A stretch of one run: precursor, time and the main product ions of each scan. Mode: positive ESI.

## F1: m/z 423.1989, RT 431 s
1) 423.1987 <999>
2) 421.3036 <72>
3) 421.2358 <19>
4) 420.3009 <273>
5) 371.2253 <123>
6) 353.2181 <59>
7) 339.2410 <30>
8) 302.1606 <61>
9) 301.1554 <383>
10) 163.0837 <26>
11) 163.0584 <21>
12) 153.0000 <19>
13) 149.1401 <18>
14) 105.0374 <26>

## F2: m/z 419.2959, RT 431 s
1) 419.2978 <999>
2) 417.2845 <24>
3) 371.2301 <76>
4) 353.2151 <30>
5) 333.1862 <12>
6) 301.1555 <52>
7) 293.1489 <20>
8) 215.0330 <18>
9) 164.0870 <13>
10) 163.0832 <128>
11) 163.0574 <14>
12) 142.0693 <13>
13) 112.0544 <12>
14) 105.0385 <87>

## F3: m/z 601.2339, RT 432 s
1) 601.2339 <999>
2) 599.3858 <15>
3) 480.1954 <15>
4) 479.1885 <58>
5) 382.1167 <56>
6) 381.1128 <235>
7) 365.1535 <23>
8) 261.1221 <15>
9) 234.0933 <29>
10) 233.0892 <206>
11) 163.0835 <13>
12) 149.0668 <12>
13) 133.0918 <18>
14) 105.0389 <11>

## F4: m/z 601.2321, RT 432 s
1) 601.2325 <999>
2) 599.3867 <12>
3) 480.1923 <25>
4) 479.1905 <101>
5) 382.1140 <54>
6) 381.1117 <246>
7) 365.1525 <18>
8) 261.1231 <12>
9) 234.0932 <23>
10) 233.0888 <203>
11) 177.1208 <16>
12) 163.0818 <14>
13) 133.0918 <25>
14) 89.0618 <11>

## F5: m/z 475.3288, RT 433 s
1) 475.3282 <999>
2) 473.8246 <45>
3) 473.3648 <393>
4) 472.8213 <234>
5) 472.3192 <281>
6) 450.3075 <41>
7) 449.1895 <37>
8) 371.2318 <22>
9) 251.0932 <34>
10) 205.0619 <22>
11) 196.0945 <19>
12) 177.1210 <33>
13) 133.0932 <88>
14) 89.0641 <58>

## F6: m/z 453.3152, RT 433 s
1) 453.3151 <999>
2) 451.3625 <40>
3) 451.3204 <49>
4) 450.8076 <272>
5) 450.3038 <529>
6) 428.2851 <45>
7) 321.1387 <49>
8) 277.1060 <60>
9) 251.0884 <80>
10) 207.0600 <47>
11) 177.1198 <54>
12) 149.0651 <37>
13) 133.0940 <94>
14) 89.0647 <97>

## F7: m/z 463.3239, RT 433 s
1) 463.3249 <999>
2) 461.3077 <76>
3) 451.2303 <72>
4) 434.2176 <45>
5) 433.2143 <87>
6) 415.2023 <49>
7) 333.2037 <34>
8) 318.2173 <26>
9) 251.0891 <29>
10) 177.1212 <52>
11) 156.0797 <33>
12) 133.0936 <87>
13) 95.0898 <29>
14) 89.0649 <47>

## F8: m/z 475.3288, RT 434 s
1) 475.3289 <999>
2) 473.8145 <26>
3) 473.3661 <696>
4) 472.8221 <209>
5) 472.3195 <316>
6) 450.3061 <37>
7) 333.2023 <41>
8) 277.1086 <32>
9) 251.0864 <41>
10) 207.0643 <34>
11) 177.1200 <48>
12) 149.0648 <25>
13) 133.0912 <96>
14) 89.0632 <109>

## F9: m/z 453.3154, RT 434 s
1) 453.3152 <999>
2) 451.8102 <42>
3) 451.3099 <109>
4) 450.8079 <327>
5) 450.3047 <559>
6) 428.2895 <42>
7) 277.1041 <53>
8) 251.0915 <33>
9) 233.0755 <51>
10) 218.1082 <39>
11) 177.1193 <82>
12) 149.0648 <50>
13) 133.0917 <150>
14) 89.0652 <102>

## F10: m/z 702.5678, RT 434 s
1) 702.5656 <468>
2) 686.5492 <67>
3) 685.5377 <278>
4) 365.1494 <304>
5) 315.3026 <86>
6) 271.2744 <72>
7) 221.1493 <136>
8) 177.1204 <611>
9) 175.1047 <95>
10) 133.0916 <999>
11) 127.1530 <85>
12) 111.1213 <71>
13) 89.0635 <385>
14) 85.1052 <94>

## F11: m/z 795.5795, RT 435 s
1) 795.5800 <999>
2) 793.5617 <12>
3) 792.6284 <8>
4) 177.1187 <6>
5) 133.0921 <10>
6) 89.0633 <6>

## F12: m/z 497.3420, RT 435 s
1) 497.3415 <999>
2) 495.3331 <84>
3) 494.8349 <183>
4) 494.3334 <241>
5) 333.1988 <24>
6) 251.0915 <25>
7) 241.2265 <22>
8) 233.0811 <23>
9) 221.1463 <22>
10) 207.0631 <24>
11) 177.1210 <41>
12) 133.0914 <127>
13) 89.0641 <66>
14) 80.0583 <21>

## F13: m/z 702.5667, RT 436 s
1) 702.5636 <451>
2) 686.5433 <88>
3) 685.5352 <224>
4) 365.1522 <196>
5) 315.3037 <71>
6) 221.1489 <102>
7) 177.1189 <545>
8) 134.0948 <83>
9) 133.0911 <999>
10) 127.1531 <83>
11) 117.0965 <115>
12) 113.1364 <94>
13) 89.0637 <411>
14) 85.1051 <163>

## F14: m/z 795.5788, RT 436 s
1) 795.5782 <999>
2) 793.6321 <5>
3) 793.5535 <5>
4) 793.4976 <7>
5) 792.6242 <6>
6) 133.0915 <11>
7) 89.0644 <6>

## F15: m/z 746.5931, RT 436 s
1) 746.5908 <578>
2) 730.5683 <118>
3) 729.5690 <246>
4) 315.3026 <91>
5) 271.2744 <90>
6) 227.2458 <98>
7) 221.1470 <175>
8) 177.1190 <524>
9) 133.0913 <999>
10) 127.1534 <84>
11) 117.0962 <100>
12) 113.1364 <124>
13) 89.0637 <406>
14) 85.1047 <108>

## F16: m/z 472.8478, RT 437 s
1) 471.3463 <227>
2) 471.3078 <227>
3) 333.2019 <249>
4) 318.2193 <209>
5) 251.0919 <432>
6) 233.0797 <223>
7) 221.1474 <315>
8) 177.1200 <390>
9) 154.0929 <251>
10) 144.0830 <251>
11) 133.0918 <999>
12) 89.0635 <240>
13) 85.1044 <225>
14) 71.0903 <278>

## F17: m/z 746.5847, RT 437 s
1) 746.5845 <566>
2) 730.5626 <89>
3) 729.5561 <301>
4) 315.2976 <98>
5) 271.2707 <107>
6) 221.1439 <120>
7) 178.1211 <89>
8) 177.1162 <642>
9) 133.0893 <999>
10) 131.0745 <74>
11) 127.1509 <100>
12) 117.0951 <78>
13) 89.0626 <414>
14) 85.1035 <75>

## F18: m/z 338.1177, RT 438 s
1) 338.1168 <654>
2) 318.7254 <199>
3) 318.2114 <489>
4) 277.1074 <451>
5) 251.0848 <999>
6) 249.1231 <226>
7) 233.0758 <473>
8) 225.0708 <167>
9) 207.0585 <875>
10) 205.0965 <192>
11) 183.0835 <320>
12) 163.0312 <308>
13) 161.0704 <251>
14) 145.0199 <187>

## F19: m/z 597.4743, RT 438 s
1) 595.3948 <331>
2) 479.1801 <116>
3) 415.2645 <83>
4) 407.0704 <74>
5) 381.1065 <108>
6) 283.1821 <73>
7) 233.0857 <135>
8) 177.1169 <460>
9) 163.0788 <121>
10) 149.0640 <128>
11) 134.0926 <98>
12) 133.0898 <999>
13) 89.0628 <697>
14) 85.1041 <231>

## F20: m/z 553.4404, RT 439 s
1) 551.3632 <361>
2) 327.2092 <75>
3) 239.1528 <74>
4) 233.0726 <67>
5) 221.1446 <99>
6) 178.1180 <72>
7) 177.1154 <295>
8) 134.0947 <77>
9) 133.0878 <999>
10) 111.1184 <120>
11) 107.0719 <71>
12) 90.0669 <83>
13) 89.0613 <636>
14) 85.1024 <160>

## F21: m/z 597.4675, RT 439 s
1) 595.8674 <62>
2) 595.3818 <149>
3) 415.2646 <121>
4) 407.0641 <56>
5) 318.2133 <67>
6) 221.1411 <102>
7) 177.1148 <502>
8) 149.0637 <71>
9) 134.0924 <78>
10) 133.0877 <999>
11) 99.1200 <62>
12) 89.0613 <692>
13) 85.1029 <121>
14) 71.0880 <68>

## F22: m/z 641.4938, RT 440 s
1) 639.4099 <179>
2) 638.4249 <52>
3) 638.3814 <50>
4) 415.2628 <52>
5) 221.1419 <94>
6) 178.1149 <44>
7) 177.1163 <430>
8) 134.0939 <61>
9) 133.0883 <999>
10) 90.0653 <56>
11) 89.0613 <545>
12) 87.0455 <55>
13) 85.1025 <194>
14) 71.0876 <96>

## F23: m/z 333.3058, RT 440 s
1) 331.2224 <40>
2) 215.0278 <55>
3) 197.0161 <69>
4) 151.0963 <45>
5) 150.0638 <44>
6) 149.0618 <999>
7) 106.0393 <37>
8) 105.0353 <354>
9) 89.0601 <82>
10) 85.1048 <41>

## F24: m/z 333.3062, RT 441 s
1) 327.1880 <37>
2) 215.0257 <90>
3) 179.0064 <42>
4) 151.0977 <37>
5) 150.0650 <125>
6) 149.0625 <999>
7) 105.0353 <450>
8) 95.0509 <75>
9) 89.0611 <43>
10) 85.1041 <65>
11) 71.0877 <42>

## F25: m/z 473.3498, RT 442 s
1) 473.3534 <999>
2) 471.3306 <6>
3) 377.2213 <7>
4) 333.1902 <7>
5) 321.1279 <5>
6) 289.1679 <9>
7) 277.0973 <10>
8) 251.0848 <15>
9) 183.0827 <6>
10) 177.1141 <11>
11) 144.0798 <6>
12) 133.0880 <30>
13) 89.0610 <31>
14) 85.1027 <6>

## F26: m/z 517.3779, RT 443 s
1) 517.3809 <999>
2) 515.3608 <46>
3) 515.2441 <10>
4) 514.8199 <9>
5) 362.2382 <10>
6) 331.2255 <9>
7) 296.1940 <10>
8) 165.0963 <11>
9) 155.1060 <10>
10) 145.1068 <9>
11) 133.0883 <33>
12) 89.0614 <37>
13) 85.1040 <12>

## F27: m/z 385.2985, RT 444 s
1) 385.2995 <999>
2) 365.1553 <18>
3) 362.7411 <13>
4) 362.2385 <30>
5) 321.1232 <19>
6) 277.1011 <38>
7) 259.0923 <11>
8) 251.0847 <47>
9) 233.0724 <30>
10) 230.1578 <23>
11) 225.0653 <13>
12) 207.0551 <30>
13) 205.0928 <12>
14) 89.0612 <10>

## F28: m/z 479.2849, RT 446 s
1) 477.3302 <56>
2) 349.1446 <74>
3) 293.0815 <94>
4) 283.1790 <56>
5) 275.0717 <57>
6) 237.0197 <106>
7) 220.0113 <77>
8) 219.0087 <999>
9) 200.9979 <115>
10) 191.0138 <169>
11) 147.0223 <55>
12) 137.0022 <504>
13) 133.0877 <138>
14) 89.0616 <107>

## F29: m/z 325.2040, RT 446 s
1) 325.2042 <999>
2) 269.1397 <110>
3) 251.0847 <16>
4) 205.0210 <16>
5) 197.0150 <17>
6) 179.0047 <21>
7) 159.1191 <12>
8) 147.1208 <12>
9) 98.9778 <15>

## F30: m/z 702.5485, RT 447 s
1) 702.5502 <434>
2) 686.5236 <106>
3) 685.5220 <250>
4) 503.3135 <97>
5) 315.2932 <94>
6) 271.2683 <118>
7) 221.1408 <116>
8) 183.2139 <240>
9) 177.1150 <570>
10) 133.0881 <999>
11) 117.0940 <81>
12) 113.1340 <68>
13) 89.0613 <459>
14) 85.1031 <125>

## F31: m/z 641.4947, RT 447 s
1) 338.1123 <144>
2) 337.1103 <729>
3) 327.2084 <32>
4) 326.2072 <182>
5) 325.2039 <999>
6) 177.1151 <109>
7) 133.0882 <247>
8) 89.0614 <146>

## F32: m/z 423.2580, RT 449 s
1) 237.0559 <47>
2) 199.0035 <166>
3) 181.9958 <47>
4) 180.9926 <999>
5) 162.9818 <337>
6) 152.9973 <466>
7) 134.9862 <109>

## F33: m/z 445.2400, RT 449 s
1) 445.2410 <299>
2) 443.3424 <999>
3) 389.1770 <140>
4) 333.1129 <57>
5) 315.1027 <94>
6) 259.0386 <74>
7) 179.0708 <85>

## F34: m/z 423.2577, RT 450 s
1) 237.0557 <40>
2) 199.0033 <171>
3) 181.9956 <42>
4) 180.9923 <999>
5) 162.9816 <349>
6) 152.9969 <485>
7) 134.9861 <108>

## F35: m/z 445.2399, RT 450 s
1) 445.2399 <147>
2) 443.3417 <999>
3) 389.1761 <68>
4) 315.1017 <47>
5) 259.0381 <38>
6) 179.0705 <45>

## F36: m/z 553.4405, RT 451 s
1) 551.3500 <138>
2) 504.3334 <56>
3) 371.2337 <57>
4) 340.7261 <73>
5) 340.2249 <361>
6) 221.1418 <54>
7) 183.2129 <147>
8) 178.1173 <54>
9) 177.1151 <367>
10) 134.0930 <62>
11) 133.0879 <999>
12) 117.0948 <63>
13) 89.0615 <922>
14) 85.1040 <211>

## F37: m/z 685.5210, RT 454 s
1) 683.4305 <145>
2) 682.4550 <154>
3) 636.4142 <91>
4) 619.4457 <151>
5) 445.2443 <181>
6) 355.2879 <327>
7) 221.1395 <168>
8) 183.2128 <149>
9) 177.1151 <485>
10) 133.0877 <999>
11) 113.1353 <102>
12) 89.0611 <828>
13) 85.1024 <111>
14) 71.0838 <106>

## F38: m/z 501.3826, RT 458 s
1) 501.3820 <999>
2) 499.3672 <35>
3) 499.3169 <9>
4) 485.3472 <7>
5) 459.3066 <10>
6) 443.3397 <34>
7) 309.1661 <12>
8) 274.1892 <6>
9) 264.9026 <6>
10) 175.1350 <6>
11) 133.0884 <6>
12) 105.0355 <9>

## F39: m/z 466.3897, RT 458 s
1) 464.3132 <64>
2) 463.3092 <225>
3) 431.2604 <53>
4) 283.1791 <96>
5) 215.0263 <51>
6) 183.2139 <50>
7) 177.1133 <194>
8) 134.0886 <74>
9) 133.0875 <999>
10) 117.0928 <58>
11) 89.0614 <939>
12) 85.1027 <186>
13) 71.0882 <139>
14) 69.0730 <78>

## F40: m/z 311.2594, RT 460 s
1) 311.2600 <336>
2) 215.0316 <60>
3) 149.0608 <999>
4) 105.0345 <336>

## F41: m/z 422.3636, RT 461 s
1) 389.3085 <39>
2) 387.2252 <59>
3) 239.1534 <60>
4) 237.0563 <50>
5) 199.0004 <148>
6) 181.9954 <77>
7) 180.9916 <999>
8) 162.9823 <322>
9) 152.9959 <560>
10) 151.0969 <39>
11) 134.9845 <74>
12) 133.0859 <252>
13) 125.0616 <38>
14) 89.0607 <610>

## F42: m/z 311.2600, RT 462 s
1) 311.2611 <293>
2) 309.1774 <46>
3) 183.0889 <44>
4) 149.0619 <999>
5) 105.0345 <400>

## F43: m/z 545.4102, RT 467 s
1) 545.4102 <999>
2) 543.3994 <16>
3) 338.1127 <15>
4) 337.1105 <105>
5) 233.0825 <14>
6) 145.1088 <7>

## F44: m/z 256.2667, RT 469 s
1) 256.2667 <999>
2) 144.1364 <27>
3) 116.1077 <26>
4) 102.0933 <107>
5) 88.0764 <90>

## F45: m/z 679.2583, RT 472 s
1) 677.4885 <383>
2) 367.1445 <39>
3) 366.1433 <199>
4) 365.1405 <999>
5) 338.1121 <101>
6) 337.1086 <447>

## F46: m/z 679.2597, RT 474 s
1) 677.4888 <417>
2) 367.1484 <35>
3) 366.1451 <242>
4) 365.1405 <999>
5) 338.1136 <102>
6) 337.1085 <529>

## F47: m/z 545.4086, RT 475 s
1) 545.4100 <999>
2) 543.3938 <16>
3) 543.3526 <10>
4) 543.3220 <8>
5) 447.2993 <13>
6) 401.2384 <8>
7) 389.2552 <15>
8) 385.2861 <8>
9) 338.1145 <17>
10) 337.1084 <100>
11) 233.0810 <23>
12) 191.1817 <8>
13) 175.1456 <8>
14) 133.1006 <10>

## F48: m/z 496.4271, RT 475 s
1) 494.5766 <740>
2) 494.3589 <318>
3) 493.3579 <868>
4) 283.1702 <561>
5) 154.0893 <326>
6) 133.0899 <959>
7) 105.0378 <354>
8) 89.0616 <999>

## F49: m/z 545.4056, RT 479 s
1) 545.4086 <999>
2) 543.3408 <16>
3) 401.2386 <18>
4) 389.2617 <11>
5) 383.3037 <10>
6) 339.1111 <9>
7) 338.1143 <16>
8) 337.1065 <109>
9) 233.0800 <24>
10) 215.1315 <8>
11) 143.0800 <9>
12) 134.0909 <10>
13) 119.0853 <10>

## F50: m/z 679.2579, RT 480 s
1) 677.4876 <472>
2) 366.1438 <239>
3) 366.1064 <31>
4) 365.1393 <999>
5) 338.1097 <96>
6) 337.1088 <477>

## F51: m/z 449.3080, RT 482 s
1) 449.3087 <999>
2) 447.3077 <100>
3) 239.1499 <65>
4) 233.1563 <44>
5) 133.0888 <47>

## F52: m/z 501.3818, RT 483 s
1) 501.3815 <999>
2) 499.3537 <29>
3) 209.1175 <19>
4) 121.0650 <17>

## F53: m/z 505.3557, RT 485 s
1) 505.3564 <999>
2) 503.3809 <72>
3) 503.2955 <23>
4) 502.3850 <310>
5) 377.1972 <24>
6) 101.0625 <22>

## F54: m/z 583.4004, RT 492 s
1) 583.4001 <999>
2) 581.3887 <43>
3) 563.3724 <27>
4) 483.3766 <31>
5) 337.1124 <30>
6) 313.2818 <34>
7) 267.1625 <40>
8) 262.9987 <31>
9) 117.0920 <43>
10) 109.1043 <27>

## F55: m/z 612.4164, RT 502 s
1) 612.4219 <999>
2) 610.4202 <27>
3) 610.3484 <70>
4) 609.4250 <43>
5) 609.3472 <151>
6) 561.2510 <45>
7) 337.1081 <31>
8) 317.1743 <81>
9) 315.0972 <64>
10) 283.2675 <44>
11) 269.1412 <39>
12) 180.9903 <62>
13) 177.0339 <27>
14) 175.1368 <29>

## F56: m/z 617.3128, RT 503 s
1) 617.3095 <999>
2) 615.4260 <151>
3) 613.9262 <138>
4) 561.2538 <211>
5) 558.0198 <132>
6) 540.0087 <396>
7) 477.9959 <150>
8) 455.9896 <120>
9) 389.1743 <160>
10) 315.0997 <352>
11) 269.1373 <360>
12) 259.0388 <140>
13) 179.0673 <154>
14) 167.0661 <110>

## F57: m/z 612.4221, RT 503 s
1) 612.4208 <999>
2) 610.4344 <21>
3) 610.3499 <36>
4) 609.4154 <69>
5) 609.3468 <75>
6) 447.2950 <20>
7) 389.2516 <20>
8) 337.1060 <24>
9) 317.1761 <44>
10) 315.1014 <46>
11) 283.2682 <48>
12) 269.1437 <26>
13) 186.1256 <22>
14) 175.1356 <20>

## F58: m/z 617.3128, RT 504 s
1) 617.3093 <999>
2) 615.4319 <116>
3) 561.2444 <106>
4) 558.0131 <108>
5) 540.0085 <334>
6) 477.9954 <154>
7) 415.9765 <96>
8) 389.1724 <187>
9) 331.0950 <99>
10) 317.1768 <102>
11) 315.1010 <369>
12) 269.1387 <232>
13) 259.0366 <165>
14) 179.0705 <173>

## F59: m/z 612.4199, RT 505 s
1) 612.4191 <999>
2) 610.4053 <26>
3) 610.3433 <83>
4) 609.4122 <62>
5) 609.3340 <75>
6) 447.2933 <37>
7) 389.1725 <33>
8) 317.1771 <56>
9) 315.0998 <44>
10) 283.2721 <33>
11) 269.1371 <41>
12) 233.1555 <24>
13) 183.1028 <23>
14) 117.0910 <29>

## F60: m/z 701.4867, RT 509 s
1) 701.4861 <999>
2) 699.4525 <18>
3) 698.4819 <10>
4) 365.1387 <23>
5) 337.1073 <12>
6) 311.2847 <15>
7) 310.2854 <23>
8) 296.2935 <10>
9) 184.0726 <48>

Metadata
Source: Homo sapiens
Acquired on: maXis
Preparation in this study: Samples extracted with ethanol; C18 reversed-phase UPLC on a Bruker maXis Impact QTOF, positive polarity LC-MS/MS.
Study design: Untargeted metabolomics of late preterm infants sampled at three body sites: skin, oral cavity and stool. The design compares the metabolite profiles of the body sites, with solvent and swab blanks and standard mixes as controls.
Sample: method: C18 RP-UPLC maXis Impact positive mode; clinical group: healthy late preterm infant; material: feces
